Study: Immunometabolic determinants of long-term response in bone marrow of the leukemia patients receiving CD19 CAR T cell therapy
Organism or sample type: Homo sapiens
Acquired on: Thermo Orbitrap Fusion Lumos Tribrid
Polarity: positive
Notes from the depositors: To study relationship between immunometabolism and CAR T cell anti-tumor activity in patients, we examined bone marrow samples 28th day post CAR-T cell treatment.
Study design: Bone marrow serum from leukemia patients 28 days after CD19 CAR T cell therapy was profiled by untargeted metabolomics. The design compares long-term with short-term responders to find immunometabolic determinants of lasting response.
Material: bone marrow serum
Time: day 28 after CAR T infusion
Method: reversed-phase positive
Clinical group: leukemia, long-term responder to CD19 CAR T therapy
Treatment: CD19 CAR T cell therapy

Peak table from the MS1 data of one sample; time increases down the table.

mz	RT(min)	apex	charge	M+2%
420.3117	1.39	1.5e6	-	-
414.3418	1.39	1.2e6	-	-
482.2859	1.39	1.2e6	-	-
429.3063	1.39	9.2e5	-	-
353.1853	1.39	8.6e5	-	-
139.0501	1.39	7.3e5	-	-
430.2719	1.40	1.3e6	-	-
178.2874	1.40	9.7e5	-	-
412.2613	1.40	8.4e5	-	-
140.0681	1.41	1.4e6	-	-
162.0501	1.41	7.5e5	-	-
137.9868	1.41	1.3e6	-	-
203.1390	1.42	1.3e6	-	-
248.0642	1.42	1.2e6	-	-
112.0505	1.42	8.3e5	-	-
186.1125	1.43	4.1e6	1	-
226.0824	1.43	3.0e6	-	-
116.0706	1.43	8.7e5	-	-
138.9859	1.44	1.5e6	-	-
219.0977	1.44	1.3e6	-	-
125.9866	1.44	1.1e6	-	-
181.0530	1.44	8.8e5	-	-
245.0769	1.45	4.2e6	1	-
209.0556	1.45	2.1e6	1	-
167.9771	1.45	2.1e6	-	-
186.9563	1.45	1.5e6	-	-
189.1234	1.45	1.3e6	-	-
158.0028	1.45	1.1e6	-	-
131.0894	1.45	8.5e5	-	-
155.0451	1.45	8.1e5	-	-
144.9611	1.45	7.9e5	-	-
116.9661	1.46	4.8e6	-	-
158.9613	1.46	4.7e6	1	-
192.1594	1.46	2.2e6	1	-
140.9820	1.46	1.3e6	-	-
141.9585	1.47	2.7e6	-	-
156.0767	1.48	2.4e6	1	-
269.0744	1.48	1.3e6	-	-
212.0042	1.48	8.2e5	-	-
266.9840	1.49	4.5e6	-	-
144.1017	1.49	3.0e6	-	-
398.9910	1.49	2.0e6	-	-
268.9797	1.49	1.4e6	-	-
145.0495	1.49	1.2e6	-	-
267.9526	1.49	1.1e6	-	-
389.9753	1.49	1.0e6	-	-
434.9678	1.49	1.0e6	-	-
270.9988	1.49	7.4e5	-	-
388.2302	1.50	5.3e6	1	-
337.0639	1.50	5.1e6	-	-
194.6188	1.50	4.5e6	-	-
191.0175	1.50	4.5e6	-	-
157.0971	1.50	3.8e6	-	-
310.1714	1.50	2.9e6	-	-
170.0325	1.50	2.8e6	-	-
390.9831	1.50	2.7e6	-	-
185.0306	1.50	2.4e6	-	-
561.0436	1.50	1.6e6	-	-
128.9506	1.50	1.4e6	-	-
269.1725	1.50	1.3e6	-	-
331.2088	1.50	1.2e6	-	-
274.1873	1.50	1.1e6	-	-
228.1683	1.50	1.0e6	-	-
339.0051	1.50	9.9e5	-	-
375.0106	1.50	9.2e5	-	-
152.0090	1.50	9.0e5	-	-
445.2516	1.50	8.0e5	-	-
141.0407	1.50	7.8e5	-	-
142.0247	1.50	7.5e5	-	-
268.9604	1.50	7.5e5	-	-
393.0159	1.51	3.6e6	-	-
224.1734	1.51	3.2e6	-	-
252.1682	1.51	2.8e6	-	-
229.1548	1.51	2.7e6	-	-
563.1940	1.51	2.6e6	-	-
158.1176	1.51	2.3e6	-	-
301.0398	1.51	2.2e6	-	-
166.0724	1.51	2.1e6	-	-
282.1197	1.51	2.0e6	-	-
104.0528	1.51	1.6e6	-	-
146.0270	1.51	1.6e6	-	-
159.0277	1.51	1.5e6	-	-
287.1832	1.51	1.2e6	-	-
413.0219	1.51	1.1e6	-	-
223.1298	1.51	1.1e6	-	-
242.1839	1.51	1.0e6	-	-
357.9842	1.51	8.4e5	-	-
414.9976	1.51	7.7e5	-	-
244.1180	1.51	7.4e5	-	-
233.9823	1.52	3.0e6	-	-
314.0232	1.52	2.1e6	-	-
313.0240	1.52	2.0e6	-	-
135.0028	1.52	1.5e6	-	-
158.1540	1.52	1.2e6	-	-
140.9869	1.52	1.1e6	-	-
190.9832	1.52	7.5e5	-	-
242.9980	1.53	4.2e6	-	-
141.9586	1.53	2.9e6	1	-
142.9818	1.53	2.0e6	-	-
113.9636	1.53	1.9e6	-	-
205.0287	1.53	1.7e6	-	-
244.9939	1.53	1.4e6	-	-
270.9927	1.53	1.4e6	-	-
130.9664	1.53	1.1e6	-	-
215.0030	1.53	1.0e6	-	-
337.0011	1.53	9.3e5	-	-
168.9815	1.53	9.1e5	-	-
174.9915	1.53	8.6e5	-	-
188.9874	1.54	1.8e6	-	-
128.9507	1.54	1.8e6	-	-
125.9862	1.54	1.2e6	-	-
198.9717	1.54	8.7e5	-	-
310.1499	1.56	7.2e5	1	-
340.0024	1.57	9.9e5	-	-
421.0396	1.58	8.4e5	-	-
349.0182	1.58	7.9e5	1	46
241.0234	1.60	1.3e6	1	-
132.0370	1.60	1.1e6	-	-
130.0079	1.60	7.8e5	-	-
187.0714	1.61	3.2e6	1	-
459.0101	1.61	8.4e5	1	-
445.2517	1.61	1.5e6	1	-
388.2302	1.61	1.3e6	-	-
175.1190	1.61	1.1e6	-	-
141.0151	1.61	8.4e5	-	-
129.0182	1.61	7.4e5	-	-
215.0162	1.62	5.1e6	1	-
437.0281	1.62	2.8e6	1	7
229.1548	1.62	2.5e6	1	-
446.0230	1.62	1.9e6	1	8
295.9765	1.62	1.4e6	-	-
433.0031	1.62	1.3e6	1	-
197.0594	1.62	1.1e6	-	-
179.0489	1.62	1.1e6	-	-
123.0804	1.62	9.4e5	-	-
131.0308	1.62	9.4e5	-	-
441.9979	1.62	8.9e5	1	-
292.0055	1.62	8.1e5	-	-
133.0317	1.62	7.4e5	-	-
302.1688	1.63	2.9e6	1	-
138.9860	1.63	1.9e6	-	-
210.0608	1.63	1.5e6	1	-
247.0076	1.63	1.1e6	-	-
140.9820	1.64	1.7e6	-	-
129.0521	1.64	8.6e5	-	-
323.1695	1.65	2.2e6	-	-
194.1176	1.65	1.2e6	-	-
148.0968	1.66	1.0e6	-	-
162.9981	1.66	8.6e5	-	-
248.1493	1.66	8.4e5	-	-
233.1134	1.66	7.6e5	-	-
121.0647	1.67	2.0e6	-	-
113.0345	1.67	2.0e6	-	-
288.1896	1.68	4.6e6	1	-
204.0631	1.68	2.5e6	-	-
118.0651	1.68	1.5e6	-	-
137.0597	1.68	1.4e6	-	-
227.9984	1.68	1.1e6	-	-
344.1340	1.68	8.0e5	1	-
201.0441	1.71	2.1e6	-	-
125.9862	1.71	1.1e6	-	-
116.9662	1.72	2.8e6	-	-
173.0785	1.72	8.0e5	-	-
137.9869	1.73	2.7e6	-	-
140.9820	1.73	2.0e6	1	-
190.9931	1.73	1.8e6	-	-
200.1281	1.73	9.2e5	-	-
217.9596	1.73	7.8e5	-	-
261.0652	1.73	7.2e5	1	-
138.9860	1.76	2.4e6	-	-
162.9981	1.77	1.5e6	1	20
171.1128	1.79	2.5e6	1	-
132.1018	1.80	7.7e5	-	-
196.1783	1.81	9.1e5	-	-
283.0577	1.82	4.7e6	1	-
202.9967	1.82	3.9e6	-	-
420.0742	1.82	2.0e6	1	-
316.0329	1.82	1.7e6	1	-
305.0427	1.82	1.5e6	-	-
405.1095	1.82	1.5e6	1	-
244.0234	1.82	1.4e6	-	-
306.0422	1.82	1.2e6	-	-
267.0802	1.82	1.1e6	1	13
226.0129	1.82	1.1e6	-	-
429.0897	1.82	1.0e6	-	-
218.0050	1.82	9.7e5	-	-
167.0229	1.82	9.3e5	-	-
299.0302	1.82	8.9e5	-	-
491.0170	1.82	8.1e5	1	-
289.0752	1.82	7.8e5	-	-
325.0486	1.82	7.6e5	-	-
202.0325	1.83	1.6e6	-	-
329.0198	1.83	1.0e6	1	-
287.0180	1.83	8.4e5	1	15
201.9905	1.83	8.3e5	-	-
137.9869	1.88	2.5e6	1	-
140.9819	1.88	1.9e6	-	-
128.9507	1.88	1.1e6	-	-
133.1051	1.89	3.8e6	1	-
169.0971	1.89	9.1e5	1	-
125.9862	1.93	1.3e6	-	-
130.0079	1.93	1.1e6	-	-
138.9860	1.95	2.6e6	-	-
126.1365	1.95	2.6e6	-	-
130.9664	1.95	8.6e5	-	-
141.9586	2.01	3.2e6	-	-
113.9637	2.01	2.2e6	-	-
128.9507	2.01	1.2e6	-	-
130.9665	2.01	8.3e5	-	-
145.0495	2.01	7.6e5	-	-
262.0380	2.03	7.5e5	1	-
299.0243	2.04	8.0e5	-	-
271.0293	2.04	7.2e5	-	-
184.9925	2.05	2.5e6	1	30
212.9873	2.05	1.5e6	-	-
226.0936	2.05	1.2e6	1	-
357.0668	2.05	7.7e5	-	-
116.9661	2.06	4.0e6	-	-
152.0567	2.06	9.9e5	-	-
140.9820	2.06	2.0e6	-	-
128.9508	2.06	1.1e6	-	-
125.9862	2.10	1.1e6	-	-
130.0080	2.14	1.1e6	-	-
167.1630	2.15	3.8e6	1	-
162.9981	2.16	8.3e5	-	-
145.0495	2.22	7.3e5	-	-
141.9586	2.24	3.4e6	-	-
218.1388	2.26	4.7e6	1	-
184.9925	2.28	1.1e6	-	-
130.0079	2.31	9.5e5	-	-
141.9586	2.36	3.4e6	-	-
125.9862	2.38	1.6e6	-	-
130.0079	2.39	1.1e6	-	-
276.1442	2.40	8.3e5	1	-
140.9820	2.41	2.3e6	1	3
153.0658	2.41	2.2e6	-	-
294.1551	2.41	7.5e5	1	-
130.9664	2.42	8.9e5	-	-
138.9860	2.45	2.7e6	-	-
140.9820	2.45	2.5e6	-	-
186.9563	2.45	1.6e6	-	-
128.9507	2.45	1.3e6	-	-
154.0498	2.45	1.2e6	1	-
130.0079	2.48	1.1e6	-	-
141.9586	2.49	3.8e6	-	-
125.9862	2.52	1.6e6	-	-
140.9820	2.55	2.0e6	-	-
130.0079	2.56	1.0e6	-	-
221.0923	2.57	8.2e5	1	-
128.9507	2.58	1.2e6	-	-
141.9586	2.60	3.7e6	-	-
184.9925	2.62	3.2e6	1	13
203.0030	2.63	9.5e5	-	-
156.9975	2.63	9.1e5	1	23
128.9507	2.66	1.3e6	-	-
145.0495	2.66	7.5e5	-	-
140.9820	2.68	2.2e6	-	-
130.0079	2.69	1.0e6	-	-
130.9664	2.73	8.0e5	-	-
140.9820	2.74	2.2e6	-	-
128.9507	2.74	1.2e6	-	-
116.9663	2.77	4.7e6	-	-
125.9862	2.81	1.6e6	-	-
130.0079	2.82	1.0e6	-	-
116.9663	2.86	5.3e6	-	-
130.9664	2.87	7.8e5	-	-
130.0079	2.88	1.1e6	-	-
140.9820	2.89	2.2e6	-	-
145.0495	2.90	8.1e5	1	-
130.9664	2.91	7.8e5	-	-
125.9862	2.94	1.6e6	-	-
130.0079	2.99	1.0e6	-	-
253.1184	3.03	1.4e6	1	-
137.9869	3.06	3.0e6	1	-
138.9861	3.06	2.6e6	-	-
140.9820	3.06	2.2e6	-	-
128.9507	3.06	1.2e6	-	-
145.0495	3.09	7.5e5	-	-
141.9586	3.10	3.8e6	1	-
140.9820	3.10	2.2e6	-	-
125.9862	3.14	1.7e6	-	-
140.9820	3.16	2.2e6	-	-
125.9862	3.22	1.8e6	-	-
130.0079	3.23	1.1e6	-	-
141.9782	3.24	4.3e6	-	-
138.9861	3.24	2.7e6	-	-
141.9586	3.26	3.5e6	-	-
128.9507	3.26	1.1e6	-	-
116.9663	3.33	5.5e6	-	-
125.9862	3.34	1.6e6	-	-
145.0495	3.38	7.5e5	1	-
140.9820	3.39	2.1e6	-	-
130.0079	3.39	9.5e5	-	-
130.9664	3.40	8.4e5	-	-
153.1274	3.43	8.5e5	-	-
141.9586	3.45	3.8e6	-	-
145.0495	3.45	7.6e5	-	-
151.0965	3.46	7.9e5	-	-
130.0079	3.50	9.7e5	-	-
151.0965	3.51	1.0e6	-	-
140.9820	3.52	2.1e6	-	-
173.0785	3.52	8.1e5	-	-
125.9862	3.56	1.6e6	-	-
130.0079	3.56	1.0e6	-	-
138.9860	3.59	2.4e6	-	-
418.1936	3.63	9.6e5	1	-
125.9862	3.64	1.7e6	-	-
136.0757	3.65	9.4e5	-	-
192.0656	3.67	2.6e6	1	-
136.0757	3.68	9.2e5	-	-
146.0600	3.68	9.0e5	-	-
140.9819	3.69	2.0e6	-	-
130.0079	3.69	9.7e5	-	-
128.0192	3.69	7.6e5	-	-
128.9507	3.77	1.0e6	-	-
141.9586	3.78	3.7e6	-	-
113.9637	3.78	1.7e6	-	-
135.9454	3.78	8.2e5	-	-
145.0495	3.78	7.6e5	-	-
115.9700	3.78	7.5e5	-	-
138.9860	3.82	2.5e6	-	-
140.9820	3.82	2.2e6	-	-
151.0965	3.82	7.3e5	-	-
125.9862	3.83	1.7e6	-	-
128.9507	3.87	9.7e5	-	-
145.0495	3.88	7.4e5	-	-
367.1501	3.89	7.2e5	1	-
135.9453	3.94	7.2e5	-	-
138.9860	3.97	2.3e6	1	83
151.0965	3.99	7.7e5	-	-
125.9862	4.00	1.6e6	-	-
135.9454	4.03	8.3e5	-	-
138.9860	4.04	2.4e6	-	-
140.9820	4.04	2.1e6	-	-
130.0079	4.04	8.7e5	-	-
126.9505	4.04	7.9e5	-	-
138.9860	4.10	2.3e6	-	-
297.0827	4.10	1.1e6	-	-
126.9505	4.10	8.3e5	-	-
135.9453	4.13	9.9e5	-	-
356.0703	4.14	1.7e6	-	-
128.9507	4.14	9.5e5	-	-
117.9661	4.14	7.3e5	-	-
125.9862	4.16	1.6e6	-	-
131.0490	4.17	1.2e6	-	-
138.9860	4.18	2.4e6	1	-
130.0079	4.18	8.8e5	-	-
103.0542	4.18	8.7e5	-	-
107.0491	4.19	7.8e5	-	-
153.1274	4.20	1.1e6	-	-
132.0525	4.21	3.0e6	1	-
131.0491	4.21	2.2e6	-	-
126.1364	4.21	1.2e6	-	-
135.9453	4.21	9.3e5	-	-
145.0495	4.21	8.5e5	-	-
150.0631	4.22	2.1e6	1	-
189.0716	4.22	2.0e6	1	-
149.0597	4.22	1.9e6	-	-
188.0683	4.22	1.4e6	-	-
104.0575	4.22	1.3e6	-	-
108.0524	4.22	9.6e5	-	-
103.0542	4.23	9.3e5	-	-
113.9637	4.24	1.6e6	-	-
167.0811	4.24	7.4e5	-	-
115.9700	4.24	7.4e5	-	-
178.2874	4.24	7.3e5	-	-
126.9505	4.27	9.6e5	-	-
125.9862	4.28	1.7e6	-	-
115.9700	4.30	8.1e5	-	-
141.9586	4.32	3.4e6	-	-
138.9860	4.32	2.2e6	-	-
140.9820	4.33	2.1e6	-	-
115.9700	4.34	8.3e5	-	-
125.9862	4.36	1.6e6	-	-
135.9454	4.39	1.1e6	-	-
145.0495	4.39	7.9e5	-	-
117.9660	4.39	7.3e5	-	-
138.9860	4.42	2.3e6	-	-
194.9435	4.42	9.4e5	-	-
130.0079	4.43	8.8e5	-	-
145.0495	4.43	8.1e5	-	-
126.1364	4.49	1.3e6	-	-
140.9820	4.52	1.9e6	-	-
357.0672	4.54	1.2e6	-	-
373.0985	4.55	3.6e6	-	-
145.0495	4.55	8.2e5	-	-
125.9862	4.57	1.7e6	-	-
135.9453	4.59	1.0e6	-	-
128.0192	4.60	7.4e5	-	-
115.9700	4.61	8.3e5	-	-
163.9403	4.62	7.5e5	-	-
374.0989	4.64	8.3e5	-	-
145.0495	4.65	7.8e5	-	-
140.9820	4.67	2.1e6	1	3
114.9711	4.67	1.1e6	-	-
130.0079	4.67	9.1e5	-	-
115.9700	4.67	8.7e5	-	-
144.9611	4.68	1.8e6	-	-
126.9505	4.68	1.1e6	-	-
135.9453	4.68	1.0e6	-	-
